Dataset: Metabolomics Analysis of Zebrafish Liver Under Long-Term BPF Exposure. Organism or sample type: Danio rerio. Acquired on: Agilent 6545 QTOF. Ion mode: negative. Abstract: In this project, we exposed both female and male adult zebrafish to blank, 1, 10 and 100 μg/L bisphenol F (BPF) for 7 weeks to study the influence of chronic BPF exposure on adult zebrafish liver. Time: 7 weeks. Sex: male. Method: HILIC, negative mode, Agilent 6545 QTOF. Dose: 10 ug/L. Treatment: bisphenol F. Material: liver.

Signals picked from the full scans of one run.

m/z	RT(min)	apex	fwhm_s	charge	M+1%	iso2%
89.0	2.94	2.0e3	7	-	-	-
293.2	2.97	5.2e2	162	-	-	-
93.0	2.97	4.4e2	85	-	-	-
115.1	2.99	6.9e2	55	-	-	-
89.0	3.04	2.9e3	20	-	-	-
143.1	3.04	4.8e2	7	-	-	-
392.1	3.05	4.7e2	24	-	-	-
218.1	3.07	2.8e3	25	1	11	-
284.3	3.09	3.2e2	20	-	-	-
111.0	3.10	1.3e3	13	-	-	-
194.9	3.15	1.6e3	85	-	-	-
375.1	3.15	5.7e2	21	-	-	-
145.0	3.17	5.5e2	25	-	-	-
143.1	3.17	5.4e2	4	-	-	-
154.9	3.17	4.0e2	73	-	-	-
297.2	3.19	4.1e2	71	-	-	-
171.0	3.20	5.8e2	83	-	-	-
157.1	3.24	6.4e2	12	-	-	-
143.1	3.24	5.3e2	4	-	-	-
87.0	3.24	4.8e2	9	-	-	-
160.1	3.27	5.4e2	28	-	-	-
177.0	3.29	7.4e2	18	-	-	-
208.9	3.29	3.8e2	41	-	-	-
169.1	3.32	6.2e2	21	-	-	-
135.0	3.32	4.0e2	9	-	-	-
171.1	3.32	3.3e2	16	-	-	-
143.1	3.34	5.9e2	14	-	-	-
166.1	3.42	2.9e3	178	-	-	-
157.1	3.45	5.0e2	35	-	-	-
326.0	3.52	1.2e3	30	-	-	-
154.0	3.52	1.1e3	30	-	-	-
153.0	3.54	1.1e3	29	-	-	-
143.1	3.54	5.0e2	4	-	-	-
152.0	3.59	2.8e4	30	-	-	-
80.0	3.60	3.9e2	23	-	-	-
85.0	3.65	3.6e2	9	-	-	-
143.1	3.68	5.1e2	20	-	-	-
89.0	3.75	4.4e2	7	-	-	-
85.0	3.75	4.0e2	9	-	-	-
344.0	3.77	8.3e2	19	-	-	-
111.0	3.77	4.4e2	18	-	-	-
173.0	3.82	7.8e2	19	-	-	-
164.1	3.82	6.4e2	16	-	-	-
254.0	3.83	4.0e2	22	-	-	-
227.0	3.85	1.3e3	18	-	-	-
173.0	3.87	1.7e3	84	-	-	-
129.0	3.87	1.1e3	27	-	-	-
99.0	3.87	1.0e3	20	-	-	-
229.0	3.87	5.0e2	18	-	-	-
157.1	3.93	4.6e2	12	-	-	-
143.1	3.93	4.3e2	15	-	-	-
149.0	3.95	4.0e2	21	-	-	-
256.1	3.95	3.4e2	20	-	-	-
178.1	4.02	4.1e3	10	-	-	-
116.1	4.02	2.0e3	10	-	-	-
169.1	4.02	1.6e3	19	-	-	-
162.1	4.02	7.3e2	11	-	-	-
353.2	4.02	7.0e2	10	-	-	-
707.3	4.03	7.1e2	8	-	-	-
267.1	4.10	2.6e3	10	1	15	-
130.1	4.10	2.2e3	11	-	-	-
135.0	4.10	2.0e3	10	-	-	-
141.0	4.12	4.0e2	12	-	-	-
158.1	4.13	9.4e2	10	-	-	-
144.1	4.13	4.9e2	10	-	-	-
264.1	4.13	3.9e2	8	-	-	-
160.1	4.15	7.7e2	11	-	-	-
204.1	4.15	3.5e2	5	-	-	-
143.1	4.17	3.4e2	14	-	-	-
202.1	4.18	5.6e2	12	-	-	-
147.0	4.20	3.7e2	51	-	-	-
320.1	4.22	1.2e3	13	-	-	-
157.1	4.25	3.4e2	14	-	-	-
560.9	4.26	3.6e2	108	-	-	-
256.1	4.33	4.6e2	25	-	-	-
127.0	4.35	8.4e2	23	-	-	-
317.0	4.35	4.7e2	24	-	-	-
311.2	4.35	3.6e2	19	-	-	-
376.9	4.36	3.5e2	16	-	-	-
154.9	4.40	3.2e2	16	-	-	-
91.0	4.41	2.2e3	24	-	-	-
343.1	4.43	2.3e3	7	1	24	-
299.0	4.46	1.9e3	21	-	-	-
80.0	4.46	6.6e2	23	-	-	-
125.0	4.48	2.9e4	22	1	2	-
128.0	4.48	9.5e3	7	1	6	-
196.1	4.48	6.8e2	6	-	-	-
315.0	4.48	3.5e2	4	-	-	-
302.0	4.50	1.0e3	7	-	-	-
144.0	4.50	5.8e2	5	-	-	-
187.1	4.50	4.9e2	5	-	-	-
189.0	4.51	4.6e3	7	1	11	18
138.0	4.51	1.2e3	7	-	-	-
179.1	4.53	2.3e3	7	-	-	-
146.0	4.53	1.7e3	7	-	-	-
150.0	4.55	1.3e3	9	-	-	-
148.0	4.55	8.9e2	6	-	-	-
87.0	4.55	4.1e2	46	-	-	-
91.0	4.56	3.8e3	96	1	8	-
283.2	4.60	6.3e2	103	-	-	-
143.1	4.60	4.3e2	27	-	-	-
80.9	4.61	5.8e3	7	-	-	-
78.9	4.61	4.8e3	7	-	-	-
254.9	4.61	2.6e3	9	-	-	-
270.9	4.61	1.1e3	9	-	-	-
142.9	4.61	6.2e2	6	-	-	-
137.0	4.61	5.0e2	9	-	-	-
157.1	4.61	3.8e2	20	-	-	-
252.9	4.63	2.4e3	7	-	-	-
272.9	4.63	1.0e3	9	-	-	-
140.9	4.63	5.7e2	6	-	-	-
330.9	4.63	5.2e2	5	-	-	-
203.1	4.63	5.0e2	8	-	-	-
332.9	4.65	6.0e2	6	-	-	-
171.0	4.66	9.7e2	21	-	-	-
101.1	4.66	3.4e2	17	-	-	-
155.0	4.68	4.1e2	6	-	-	-
211.0	4.70	3.0e3	4	-	-	-
202.1	4.70	5.6e2	6	-	-	-
336.9	4.70	4.0e2	12	-	-	-
153.0	4.71	7.0e2	6	-	-	-
171.0	4.71	6.6e2	8	-	-	-
173.0	4.73	3.2e3	9	1	11	-
154.9	4.73	6.7e2	7	-	-	-
345.0	4.73	4.2e2	4	-	-	-
146.1	4.76	4.8e2	4	-	-	-
105.0	4.76	3.7e2	5	-	-	-
171.1	4.78	1.3e3	10	-	-	-
288.9	4.80	4.6e2	9	-	-	-
348.9	4.81	5.6e2	11	-	-	-
210.9	4.83	2.9e3	11	-	-	-
227.0	4.83	2.1e3	13	-	-	-
286.9	4.83	9.5e2	12	-	-	-
229.0	4.83	8.0e2	13	-	-	-
173.1	4.83	6.2e2	9	-	-	-
184.1	4.83	5.1e2	85	-	-	-
131.0	4.83	5.1e2	6	-	-	-
115.1	4.83	4.3e2	14	-	-	-
140.1	4.83	3.4e2	22	-	-	-
208.9	4.85	6.6e3	11	1	9	-
97.0	4.85	5.7e3	9	-	-	-
99.0	4.85	2.2e3	8	-	-	-
246.1	4.85	7.9e2	9	-	-	-
132.0	4.85	6.6e2	9	-	-	-
134.9	4.85	6.2e2	8	-	-	-
330.9	4.85	3.9e2	4	-	-	-
123.9	4.86	7.0e2	16	-	-	-
346.9	4.86	6.8e2	13	-	-	-
134.9	4.86	4.4e2	7	-	-	-
125.9	4.89	6.1e2	16	-	-	-
116.1	4.91	1.1e3	9	-	-	-
212.0	4.93	5.8e2	10	-	-	-
149.0	4.93	4.7e2	7	-	-	-
92.0	4.94	3.4e2	23	-	-	-
114.1	4.98	4.8e3	8	1	10	-
135.0	4.98	3.6e3	9	-	-	-
282.1	4.99	7.5e2	9	-	-	-
173.0	5.03	5.5e3	27	-	-	-
138.0	5.03	3.4e3	8	-	-	-
312.0	5.03	7.4e2	8	-	-	-
337.9	5.04	1.5e3	207	-	-	-
339.9	5.06	7.3e2	158	-	-	-
101.1	5.06	3.6e2	22	-	-	-
132.0	5.06	3.5e2	5	-	-	-
310.1	5.09	1.1e3	8	-	-	-
174.0	5.09	3.9e2	18	-	-	-
131.0	5.11	3.2e2	6	-	-	-
179.1	5.13	1.1e3	10	-	-	-
115.1	5.13	5.4e2	14	-	-	-
88.0	5.13	4.4e2	6	-	-	-
560.9	5.13	3.8e2	164	-	-	-
272.9	5.18	3.4e2	24	-	-	-
173.0	5.19	5.2e3	28	-	-	-
311.2	5.19	3.6e2	13	-	-	-
175.0	5.21	4.5e2	34	-	-	-
194.9	5.23	1.5e3	74	-	-	-
165.0	5.23	1.1e3	12	-	-	-
232.9	5.23	8.6e2	25	-	-	-
154.9	5.26	1.0e3	30	-	-	-
174.0	5.26	6.1e2	33	-	-	-
157.1	5.28	3.9e2	43	-	-	-
354.0	5.31	4.1e2	6	-	-	-
135.0	5.33	1.4e4	9	1	4	-
180.1	5.33	9.3e2	9	-	-	-
239.0	5.33	3.6e2	6	-	-	-
145.0	5.33	3.4e2	5	-	-	-
309.0	5.34	1.0e3	9	-	-	-
335.0	5.34	4.4e2	5	-	-	-
101.0	5.36	4.2e2	13	-	-	-
95.0	5.41	1.1e4	130	-	-	-
167.0	5.41	1.6e3	7	-	-	-
342.0	5.43	4.0e2	4	-	-	-
168.1	5.44	1.1e3	8	-	-	-
293.2	5.44	4.0e2	41	-	-	-
140.1	5.44	3.7e2	29	-	-	-
154.0	5.46	6.8e2	10	-	-	-
127.1	5.46	4.8e2	7	-	-	-
174.0	5.48	6.4e2	15	-	-	-
87.0	5.48	3.5e2	25	-	-	-
403.0	5.49	1.2e3	9	-	-	-
377.0	5.49	7.3e2	9	-	-	-
99.0	5.51	1.4e3	12	-	-	-
395.1	5.51	9.4e2	10	-	-	-
171.0	5.51	8.5e2	11	-	-	-
407.1	5.51	3.9e2	4	-	-	-
203.1	5.53	9.3e4	10	1	6	1
102.1	5.53	6.5e2	13	-	-	-
415.1	5.53	6.0e2	5	-	-	-
385.0	5.54	3.6e2	6	-	-	-
113.0	5.57	1.1e3	7	-	-	-
383.1	5.59	1.5e3	7	-	-	-
391.1	5.59	4.8e2	5	-	-	-
85.0	5.59	3.5e2	5	-	-	-
215.1	5.61	4.7e2	25	-	-	-
143.0	5.64	1.2e3	23	-	-	-
367.1	5.64	1.1e3	9	-	-	-
81.0	5.64	3.3e2	16	-	-	-
245.0	5.66	8.4e3	7	1	7	-
217.0	5.66	1.1e3	23	-	-	-
360.1	5.66	3.5e2	4	-	-	-
215.0	5.67	3.2e3	23	-	-	-
190.0	5.69	4.7e2	22	-	-	-
209.0	5.69	4.2e2	43	-	-	-
173.1	5.69	4.0e2	5	-	-	-
242.1	5.69	3.9e2	9	-	-	-
104.0	5.71	2.9e3	64	-	-	-
784.2	5.72	7.5e2	10	-	-	-
173.0	5.72	3.3e2	24	-	-	-
175.0	5.74	7.2e2	7	-	-	-
344.1	5.74	4.3e2	7	-	-	-
225.1	5.76	3.3e2	19	-	-	-
195.1	5.77	7.8e3	9	1	6	-
165.0	5.77	7.9e2	13	-	-	-
227.0	5.79	4.7e2	20	-	-	-
283.3	5.82	5.6e2	535	-	-	-
165.0	5.86	1.4e3	6	-	-	-
143.1	5.86	4.5e2	55	-	-	-
349.2	5.87	5.6e2	21	-	-	-
128.0	5.87	5.2e2	8	-	-	-
85.0	5.87	5.0e2	13	-	-	-
149.0	5.87	4.8e2	23	-	-	-
201.0	5.87	4.1e2	22	-	-	-
179.1	5.89	1.3e4	22	1	6	-
359.1	5.89	3.5e3	10	1	14	25
161.0	5.89	2.3e3	23	-	-	-
71.0	5.89	2.1e3	23	-	-	-
113.0	5.89	2.0e3	22	-	-	-
101.0	5.89	1.8e3	24	-	-	-
131.0	5.89	6.9e2	13	-	-	-
160.1	5.89	5.0e2	6	-	-	-
242.1	5.89	3.8e2	7	-	-	-
89.0	5.91	8.0e3	23	-	-	-
298.1	5.91	4.4e3	4	1	11	-
191.0	5.91	1.2e3	39	-	-	-
308.1	5.91	4.4e2	5	-	-	-
191.1	5.91	3.5e2	5	-	-	-
473.2	5.91	3.3e2	17	-	-	-
118.1	5.92	5.2e3	6	-	-	-
174.0	5.92	1.6e3	8	-	-	-
87.0	5.92	1.1e3	12	-	-	-
115.1	5.92	5.4e2	70	-	-	-
383.1	5.94	5.0e2	7	-	-	-
146.0	5.94	4.1e2	6	-	-	-
124.0	5.96	4.7e4	4	-	-	-
175.0	5.96	4.4e4	7	1	5	1
304.1	5.96	5.4e3	6	1	10	-
115.0	5.96	8.3e2	7	-	-	-
351.1	5.97	7.4e2	4	-	-	-
300.0	6.01	2.5e3	7	-	-	-
157.1	6.02	4.0e2	17	-	-	-
88.0	6.04	5.2e3	8	-	-	-
130.1	6.04	3.1e3	8	-	-	-
124.0	6.07	2.0e5	8	1	2	3
249.0	6.07	1.2e4	10	1	5	8
80.0	6.07	5.1e3	10	1	7	-
874.1	6.07	6.2e2	11	-	-	-
499.1	6.09	9.1e2	15	-	-	-
749.1	6.09	4.6e2	13	-	-	-
624.1	6.12	6.3e2	15	-	-	-
999.1	6.12	4.3e2	10	-	-	-
171.0	6.16	8.7e2	8	-	-	-
318.1	6.17	1.2e3	8	-	-	-
279.1	6.24	7.9e2	9	-	-	-
298.0	6.25	3.2e3	9	1	12	-
271.0	6.27	6.7e2	8	-	-	-
376.0	6.27	5.2e2	5	-	-	-
157.1	6.29	3.7e2	17	-	-	-
165.0	6.30	4.0e2	27	-	-	-
173.0	6.32	3.4e3	9	1	10	-
116.9	6.32	1.0e3	26	-	-	-
808.1	6.32	9.9e2	8	1	34	-
403.6	6.32	8.5e2	7	-	-	-
232.9	6.32	4.5e2	5	-	-	-
195.1	6.34	3.3e3	10	-	-	-
154.9	6.34	7.5e2	8	-	-	-
154.1	6.39	3.9e3	18	1	9	-
319.0	6.39	1.6e3	14	-	-	-
167.0	6.40	5.2e2	10	-	-	-
145.1	6.42	3.8e4	9	1	5	-
313.1	6.42	1.3e3	8	-	-	-
127.1	6.42	1.3e3	9	-	-	-
291.1	6.44	2.4e3	7	-	-	-
128.0	6.44	3.8e2	8	-	-	-
277.1	6.49	6.2e2	6	-	-	-
293.2	6.49	4.4e2	30	-	-	-
299.1	6.49	4.2e2	5	-	-	-
131.0	6.50	7.9e3	5	1	8	-
87.0	6.50	3.9e2	47	-	-	-
113.0	6.52	6.8e2	8	-	-	-
114.0	6.52	4.9e2	6	-	-	-
305.0	6.54	9.6e2	8	-	-	-
87.0	6.55	5.0e2	15	-	-	-
473.2	6.55	4.3e2	4	-	-	-
191.0	6.57	1.8e3	15	-	-	-
161.0	6.57	1.4e3	12	-	-	-
341.1	6.57	4.6e2	7	-	-	-
487.2	6.57	3.5e2	5	-	-	-
664.1	6.59	1.3e3	8	1	23	-
194.9	6.59	1.3e3	30	-	-	-
129.0	6.59	7.0e2	14	-	-	-
171.0	6.59	3.5e2	13	-	-	-
104.0	6.60	7.5e2	8	-	-	-
209.0	6.60	7.0e2	23	-	-	-
424.0	6.62	5.7e2	5	-	-	-
346.1	6.64	1.2e4	7	1	11	-
189.0	6.64	8.0e2	7	-	-	-
266.9	6.64	6.8e2	5	-	-	-
173.0	6.64	4.5e2	31	-	-	-
111.0	6.65	2.5e3	8	-	-	-
79.0	6.65	1.5e3	7	-	-	-
453.1	6.65	4.5e2	4	-	-	-
653.1	6.67	1.0e3	7	-	-	-
418.1	6.67	7.2e2	5	-	-	-
306.1	6.70	3.7e4	9	1	8	3
613.2	6.72	7.6e2	7	-	-	-
188.1	6.72	4.2e2	6	-	-	-
635.1	6.72	3.6e2	4	-	-	-
328.1	6.74	3.4e2	5	-	-	-
146.0	6.77	3.6e4	10	1	5	-
293.1	6.77	9.6e2	7	-	-	-
128.0	6.77	8.6e2	11	-	-	-
102.1	6.79	1.5e3	11	-	-	-
662.1	6.80	4.1e3	8	1	25	-
540.1	6.80	1.2e3	7	-	-	-
809.2	6.80	3.8e2	4	-	-	-
488.2	6.83	2.3e3	10	1	19	-
321.1	6.83	6.5e2	6	-	-	-
341.1	6.83	4.2e2	12	-	-	-
225.1	6.83	4.0e2	8	-	-	-
131.1	6.85	9.5e2	8	-	-	-
214.1	6.85	6.4e2	8	-	-	-
174.1	6.87	1.8e3	9	-	-	-
320.0	6.87	5.7e2	14	-	-	-
268.1	6.88	4.7e2	5	-	-	-
174.1	6.90	1.8e3	10	-	-	-
474.1	6.90	5.5e2	4	-	-	-
171.0	6.93	3.4e2	11	-	-	-
87.0	6.93	3.3e2	10	-	-	-
132.0	6.97	1.4e4	11	-	-	-
88.0	6.98	8.1e2	11	-	-	-
224.0	6.98	4.0e2	6	-	-	-
97.0	7.02	1.3e3	8	-	-	-
182.1	7.02	4.0e2	4	-	-	-
244.1	7.03	1.0e3	9	-	-	-
168.0	7.03	6.6e2	10	-	-	-
162.0	7.03	5.5e2	7	-	-	-
103.0	7.05	6.5e2	14	-	-	-
293.2	7.05	4.6e2	31	-	-	-
237.1	7.05	3.2e2	14	-	-	-
179.1	7.07	1.3e3	8	-	-	-
154.1	7.07	1.1e3	14	-	-	-
173.0	7.08	2.4e3	26	-	-	-
91.0	7.08	1.8e3	6	-	-	-
154.9	7.08	5.7e2	26	-	-	-
117.0	7.10	1.8e3	8	-	-	-
209.0	7.12	4.2e2	5	-	-	-
171.0	7.13	2.4e3	8	-	-	-
194.9	7.13	1.3e3	42	-	-	-
134.0	7.15	3.8e2	7	-	-	-
91.0	7.17	1.9e3	9	-	-	-
147.0	7.18	2.1e3	10	-	-	-
323.0	7.18	1.5e3	8	-	-	-
193.0	7.18	6.5e2	17	-	-	-
558.1	7.20	1.6e3	8	-	-	-
145.0	7.23	5.3e3	10	1	6	-
101.0	7.23	1.3e3	9	-	-	-
83.0	7.23	6.8e2	48	-	-	-
232.9	7.23	3.4e2	23	-	-	-
91.0	7.33	1.6e3	4	-	-	-
606.1	7.35	4.1e3	8	1	17	-
210.0	7.37	9.9e2	7	-	-	-
347.0	7.38	4.3e3	8	1	12	-
426.0	7.42	4.6e3	10	1	12	-
503.2	7.43	1.7e3	19	1	23	-
341.1	7.43	1.0e3	19	-	-	-
613.1	7.43	6.6e2	8	-	-	-
229.0	7.43	6.0e2	10	-	-	-
91.0	7.45	1.8e3	22	-	-	-
399.0	7.46	1.2e3	6	-	-	-
333.1	7.50	8.8e2	6	-	-	-
